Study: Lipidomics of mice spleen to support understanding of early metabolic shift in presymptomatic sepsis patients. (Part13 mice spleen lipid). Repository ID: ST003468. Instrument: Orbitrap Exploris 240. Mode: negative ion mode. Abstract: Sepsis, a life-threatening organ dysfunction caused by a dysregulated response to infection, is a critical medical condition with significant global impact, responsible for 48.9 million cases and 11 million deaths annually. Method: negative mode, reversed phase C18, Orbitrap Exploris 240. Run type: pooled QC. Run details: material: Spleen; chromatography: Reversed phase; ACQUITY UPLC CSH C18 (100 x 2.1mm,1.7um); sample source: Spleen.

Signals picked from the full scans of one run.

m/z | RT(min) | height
731.631 | 14.39 | 1.1e5
203.074 | 14.39 | 1.1e5
1307.185 | 14.40 | 3.5e5
1221.131 | 14.40 | 2.6e5
446.905 | 14.40 | 2.0e5
755.492 | 14.40 | 2.0e5
1398.237 | 14.40 | 1.5e5
1370.159 | 14.40 | 1.4e5
1346.159 | 14.40 | 1.2e5
492.109 | 14.40 | 1.2e5
986.645 | 14.40 | 1.1e5
217.866 | 14.40 | 1.0e5
765.625 | 14.40 | 9.1e4
494.106 | 14.40 | 9.1e4
1218.135 | 14.41 | 4.9e5
679.581 | 14.41 | 3.7e5
992.662 | 14.41 | 3.7e5
1422.176 | 14.41 | 2.4e5
745.463 | 14.41 | 2.2e5
861.705 | 14.41 | 1.9e5
914.643 | 14.41 | 1.7e5
1060.648 | 14.41 | 1.6e5
502.138 | 14.41 | 1.6e5
955.606 | 14.41 | 1.5e5
869.665 | 14.41 | 1.4e5
945.576 | 14.41 | 1.1e5
935.546 | 14.41 | 1.1e5
940.649 | 14.41 | 1.1e5
1008.634 | 14.41 | 9.0e4
982.632 | 14.41 | 8.8e4
1302.245 | 14.42 | 2.2e5
1301.243 | 14.42 | 1.5e5
1097.201 | 14.43 | 2.3e5
850.628 | 14.43 | 9.5e4
1118.212 | 14.43 | 9.2e4
1187.251 | 14.44 | 2.1e5
1192.240 | 14.44 | 1.2e5
1498.246 | 14.44 | 1.1e5
718.636 | 14.44 | 1.0e5
1224.228 | 14.44 | 9.8e4
1484.235 | 14.45 | 6.8e5
224.027 | 14.45 | 6.0e5
297.047 | 14.45 | 4.3e5
1421.345 | 14.45 | 3.3e5
310.931 | 14.45 | 3.3e5
387.097 | 14.45 | 2.5e5
241.056 | 14.45 | 2.0e5
1099.272 | 14.45 | 1.9e5
965.194 | 14.45 | 1.8e5
1408.326 | 14.45 | 1.6e5
1174.292 | 14.45 | 9.4e4
225.025 | 14.46 | 4.1e5
378.918 | 14.46 | 3.5e5
240.058 | 14.46 | 2.8e5
1294.225 | 14.46 | 2.5e5
1494.264 | 14.46 | 2.5e5
1409.325 | 14.46 | 2.3e5
1234.257 | 14.46 | 2.0e5
226.966 | 14.46 | 1.8e5
1233.257 | 14.46 | 1.6e5
582.880 | 14.46 | 1.4e5
300.902 | 14.46 | 1.1e5
1499.212 | 14.46 | 9.8e4
1237.255 | 14.46 | 9.1e4
650.868 | 14.46 | 9.0e4
873.707 | 14.49 | 1.2e5
1361.209 | 14.54 | 2.5e5
207.837 | 14.54 | 1.7e5
229.921 | 14.54 | 1.0e5
217.865 | 14.54 | 9.4e4
205.840 | 14.55 | 1.8e5
261.892 | 14.55 | 1.8e5
221.842 | 14.55 | 1.6e5
1283.194 | 14.55 | 1.4e5
1383.110 | 14.55 | 9.4e4
684.607 | 14.56 | 3.7e5
1285.193 | 14.56 | 2.2e5
762.622 | 14.56 | 1.8e5
502.138 | 14.56 | 1.4e5
707.613 | 14.56 | 1.0e5
303.939 | 14.56 | 9.6e4
1158.168 | 14.57 | 4.0e5
711.625 | 14.57 | 3.5e5
1312.204 | 14.57 | 1.7e5
1233.257 | 14.58 | 2.5e5
858.704 | 14.58 | 9.0e4
1340.195 | 14.60 | 5.2e5
1331.305 | 14.60 | 4.4e5
1332.171 | 14.60 | 2.8e5
1350.232 | 14.60 | 2.5e5
668.619 | 14.60 | 2.2e5
1330.172 | 14.60 | 1.6e5
748.402 | 14.62 | 1.6e5
1302.245 | 14.62 | 1.5e5
1097.201 | 14.62 | 1.5e5
1225.225 | 14.62 | 1.2e5
706.636 | 14.62 | 1.1e5
1224.227 | 14.62 | 9.2e4
1100.200 | 14.63 | 1.1e5
697.610 | 14.65 | 3.6e5
748.607 | 14.65 | 1.7e5
870.702 | 14.65 | 1.2e5
670.591 | 14.66 | 5.3e5
1293.224 | 14.67 | 1.8e5
1482.342 | 14.67 | 1.3e5
1495.362 | 14.67 | 1.1e5
1486.353 | 14.68 | 6.3e5
224.027 | 14.68 | 3.9e5
225.025 | 14.68 | 2.9e5
297.047 | 14.68 | 2.8e5
1295.223 | 14.68 | 2.7e5
240.059 | 14.68 | 1.6e5
890.684 | 14.68 | 1.4e5
1173.290 | 14.68 | 1.4e5
241.056 | 14.68 | 1.2e5
743.139 | 14.74 | 1.5e5
744.139 | 14.74 | 1.2e5
1297.174 | 14.74 | 1.1e5
745.137 | 14.74 | 9.4e4
504.135 | 14.74 | 9.1e4
221.842 | 14.76 | 1.7e5
1252.216 | 14.76 | 1.5e5
713.574 | 14.77 | 5.0e5
784.403 | 14.77 | 3.7e5
1397.236 | 14.77 | 2.1e5
1235.256 | 14.77 | 1.8e5
502.138 | 14.77 | 1.6e5
493.242 | 14.77 | 1.4e5
263.889 | 14.77 | 1.3e5
1398.237 | 14.78 | 3.0e5
781.562 | 14.78 | 2.2e5
794.432 | 14.78 | 2.2e5
261.892 | 14.78 | 2.0e5
215.868 | 14.78 | 1.5e5
788.398 | 14.78 | 1.4e5
229.921 | 14.78 | 1.2e5
712.577 | 14.78 | 1.1e5
785.535 | 14.78 | 9.6e4
207.837 | 14.82 | 1.8e5
1301.244 | 14.83 | 1.8e5
1097.201 | 14.83 | 1.3e5
1225.226 | 14.83 | 1.3e5
1223.227 | 14.83 | 9.2e4
1416.220 | 14.84 | 5.4e5
1187.250 | 14.84 | 3.9e5
1414.223 | 14.84 | 3.1e5
1405.326 | 14.84 | 2.1e5
1098.201 | 14.84 | 1.6e5
1406.326 | 14.85 | 3.0e5
1406.192 | 14.85 | 1.9e5
1424.251 | 14.85 | 1.4e5
1311.203 | 14.85 | 1.2e5
1157.167 | 14.87 | 4.9e5
239.060 | 14.88 | 4.2e5
313.078 | 14.88 | 3.1e5
224.027 | 14.88 | 2.1e5
225.025 | 14.88 | 1.9e5
1252.222 | 14.88 | 1.8e5
297.047 | 14.89 | 2.4e5
1340.267 | 14.90 | 2.0e5
1337.268 | 14.90 | 1.8e5
793.552 | 14.90 | 1.1e5
762.622 | 14.92 | 5.0e5
707.612 | 14.92 | 2.1e5
783.523 | 14.92 | 1.9e5
773.494 | 14.92 | 1.8e5
808.612 | 14.92 | 9.2e4
1440.193 | 14.92 | 8.9e4
1341.266 | 14.94 | 1.3e5
1339.268 | 14.95 | 2.2e5
207.837 | 14.97 | 1.8e5
1303.244 | 14.97 | 9.7e4
1097.201 | 14.98 | 1.1e5
205.840 | 15.00 | 1.7e5
502.138 | 15.00 | 1.3e5
713.641 | 15.06 | 9.5e4
696.651 | 15.07 | 3.4e5
239.060 | 15.07 | 2.9e5
224.027 | 15.07 | 1.4e5
225.025 | 15.07 | 1.1e5
313.078 | 15.08 | 2.0e5
297.047 | 15.08 | 1.3e5
1490.236 | 15.08 | 1.1e5
1445.944 | 15.12 | 1.0e5
1395.933 | 15.13 | 1.2e5
708.651 | 15.13 | 1.2e5
1471.960 | 15.16 | 4.3e5
1493.946 | 15.16 | 1.2e5
1421.949 | 15.17 | 6.5e5
1443.931 | 15.17 | 1.8e5
207.837 | 15.17 | 1.7e5
219.845 | 15.21 | 2.8e5
261.892 | 15.21 | 2.3e5
502.138 | 15.21 | 2.1e5
221.842 | 15.21 | 1.9e5
263.889 | 15.21 | 1.6e5
492.109 | 15.21 | 1.5e5
493.242 | 15.21 | 1.4e5
512.166 | 15.21 | 8.9e4
1469.946 | 15.22 | 6.1e5
239.060 | 15.25 | 2.3e5
313.079 | 15.25 | 1.4e5
1473.980 | 15.28 | 4.5e5
1495.962 | 15.28 | 9.0e4
303.939 | 15.37 | 9.0e4
1445.947 | 15.40 | 1.1e5
1423.965 | 15.41 | 3.5e5
223.028 | 15.43 | 5.2e5
1471.962 | 15.45 | 4.0e5
1475.995 | 15.49 | 4.8e5
1497.978 | 15.50 | 9.3e4
223.028 | 15.59 | 2.8e5
1425.979 | 15.65 | 1.4e5
1451.995 | 15.66 | 5.7e5
1473.977 | 15.66 | 1.9e5
1478.010 | 15.70 | 3.0e5
223.028 | 15.73 | 2.2e5
1427.996 | 15.86 | 1.0e5
1454.011 | 15.90 | 1.0e5
1053.884 | 16.53 | 1.2e5
504.135 | 16.67 | 1.2e5
491.359 | 16.89 | 1.5e5
377.273 | 16.89 | 1.2e5
650.867 | 16.89 | 9.5e4
919.708 | 16.90 | 1.1e5
421.226 | 18.63 | 1.3e5
299.866 | 19.14 | 8.9e4
379.156 | 19.15 | 9.3e4
303.939 | 19.20 | 9.5e4
393.171 | 19.40 | 1.1e5
271.921 | 19.75 | 1.0e5
391.897 | 19.88 | 8.9e4
255.922 | 19.95 | 8.9e4
537.901 | 20.13 | 1.4e5
527.872 | 20.14 | 9.2e4
296.890 | 20.19 | 1.2e5
323.909 | 20.22 | 1.4e5
299.919 | 20.28 | 1.2e5
401.925 | 20.50 | 1.9e5
308.917 | 20.70 | 1.2e5
595.859 | 20.70 | 1.0e5
568.840 | 20.70 | 9.8e4
394.890 | 20.76 | 1.0e5
265.951 | 20.81 | 2.0e5
212.911 | 20.81 | 1.2e5
469.913 | 20.84 | 1.4e5
231.932 | 20.93 | 2.3e5
306.919 | 20.97 | 3.6e5
374.906 | 20.97 | 2.5e5
240.929 | 20.97 | 1.1e5
636.827 | 20.97 | 1.0e5
512.878 | 20.97 | 9.9e4
238.932 | 20.98 | 3.1e5
510.881 | 20.98 | 2.8e5
367.906 | 20.98 | 2.5e5
442.894 | 20.98 | 2.5e5
333.938 | 20.98 | 2.3e5
646.856 | 20.98 | 2.3e5
605.888 | 20.98 | 1.7e5
503.881 | 20.98 | 1.2e5
578.869 | 20.99 | 3.4e5
215.868 | 20.99 | 1.7e5
782.829 | 20.99 | 1.5e5
850.816 | 20.99 | 1.3e5
435.893 | 20.99 | 1.3e5
580.866 | 20.99 | 1.1e5
624.861 | 20.99 | 1.1e5
216.937 | 20.99 | 1.1e5
714.842 | 21.00 | 2.9e5
575.863 | 21.00 | 1.7e5
730.819 | 21.00 | 1.3e5
352.912 | 21.00 | 1.3e5
662.833 | 21.00 | 1.2e5
648.854 | 21.00 | 1.2e5
556.874 | 21.00 | 1.1e5
594.844 | 21.00 | 1.1e5
379.931 | 21.00 | 1.1e5
673.874 | 21.00 | 1.0e5
825.820 | 21.00 | 9.9e4
371.900 | 21.01 | 4.9e5
430.928 | 21.01 | 4.4e5
439.888 | 21.01 | 3.3e5
203.087 | 21.01 | 3.2e5
507.876 | 21.01 | 2.6e5
643.850 | 21.01 | 2.1e5
711.837 | 21.01 | 2.0e5
779.825 | 21.01 | 1.8e5
906.840 | 21.01 | 1.5e5
847.811 | 21.01 | 1.5e5
798.808 | 21.01 | 1.3e5
915.799 | 21.01 | 1.3e5
757.833 | 21.01 | 1.1e5
741.860 | 21.01 | 1.1e5
918.805 | 21.01 | 1.1e5
1002.770 | 21.01 | 9.7e4
964.797 | 21.01 | 9.1e4
724.872 | 21.02 | 6.2e5
604.871 | 21.02 | 5.3e5
792.859 | 21.02 | 4.5e5
672.858 | 21.02 | 3.9e5
498.916 | 21.02 | 3.5e5
634.890 | 21.02 | 3.5e5
854.828 | 21.02 | 3.5e5
860.847 | 21.02 | 3.1e5
702.877 | 21.02 | 2.9e5
770.865 | 21.02 | 2.4e5
928.835 | 21.02 | 2.1e5
944.808 | 21.02 | 1.8e5
400.909 | 21.02 | 1.7e5
870.803 | 21.02 | 1.6e5
203.074 | 21.02 | 1.4e5
984.785 | 21.02 | 1.4e5
1012.796 | 21.02 | 1.3e5
756.821 | 21.02 | 1.3e5
996.822 | 21.02 | 1.3e5
764.847 | 21.02 | 1.2e5
689.846 | 21.02 | 1.1e5
863.786 | 21.02 | 1.0e5
920.804 | 21.02 | 8.9e4
650.867 | 21.03 | 5.5e5
582.880 | 21.03 | 5.5e5
718.854 | 21.03 | 4.6e5
740.846 | 21.03 | 4.5e5
536.884 | 21.03 | 4.2e5
566.903 | 21.03 | 4.1e5
786.841 | 21.03 | 3.8e5
468.896 | 21.03 | 3.5e5
808.834 | 21.03 | 3.3e5
343.995 | 21.03 | 2.6e5
876.820 | 21.03 | 2.3e5
802.815 | 21.03 | 2.1e5
734.829 | 21.03 | 1.9e5
922.817 | 21.03 | 1.8e5
838.852 | 21.03 | 1.7e5
598.854 | 21.03 | 1.6e5
990.803 | 21.03 | 1.5e5
938.791 | 21.03 | 1.5e5
688.832 | 21.03 | 1.3e5
332.922 | 21.03 | 1.3e5
824.808 | 21.03 | 1.2e5
708.828 | 21.03 | 1.2e5
934.785 | 21.03 | 1.2e5
892.797 | 21.03 | 1.1e5
844.801 | 21.03 | 1.0e5
928.771 | 21.03 | 9.9e4
1006.779 | 21.03 | 9.9e4
912.789 | 21.03 | 9.8e4
832.834 | 21.03 | 9.8e4
960.785 | 21.03 | 9.5e4
378.918 | 21.05 | 6.6e5
514.893 | 21.05 | 5.3e5
666.841 | 21.05 | 1.8e5
530.867 | 21.05 | 1.4e5
866.796 | 21.05 | 1.2e5
780.824 | 21.05 | 1.2e5
1074.766 | 21.05 | 1.1e5
620.845 | 21.05 | 1.1e5
1058.790 | 21.05 | 9.8e4
640.840 | 21.05 | 9.0e4
446.905 | 21.06 | 4.0e5
560.886 | 21.06 | 1.5e5
848.811 | 21.06 | 1.2e5
394.891 | 21.06 | 1.1e5
390.892 | 21.06 | 1.1e5
882.773 | 21.06 | 8.9e4
310.931 | 21.07 | 4.0e5
322.904 | 21.07 | 1.3e5
628.873 | 21.07 | 1.3e5
696.861 | 21.07 | 1.3e5
526.867 | 21.07 | 1.2e5
458.880 | 21.07 | 1.1e5
254.917 | 21.08 | 1.8e5
712.837 | 21.08 | 1.3e5
724.808 | 21.08 | 1.0e5
792.794 | 21.09 | 9.2e4
656.825 | 21.09 | 9.1e4
492.898 | 21.10 | 1.1e5
576.863 | 21.11 | 1.8e5
644.850 | 21.12 | 1.5e5
420.841 | 21.14 | 2.0e5
488.828 | 21.14 | 1.1e5
225.897 | 21.16 | 6.7e5
352.853 | 21.16 | 2.5e5
241.946 | 21.16 | 2.0e5
205.988 | 21.16 | 1.8e5
227.894 | 21.16 | 1.7e5
252.927 | 21.16 | 9.7e4
225.799 | 21.16 | 9.2e4
706.820 | 21.20 | 1.1e5
356.923 | 21.20 | 1.0e5
622.856 | 21.21 | 9.1e4
508.876 | 21.22 | 2.2e5
424.911 | 21.22 | 1.4e5
272.959 | 21.22 | 1.3e5
554.869 | 21.22 | 1.0e5
638.833 | 21.28 | 2.0e5
352.853 | 21.49 | 1.6e5
205.988 | 21.49 | 9.2e4
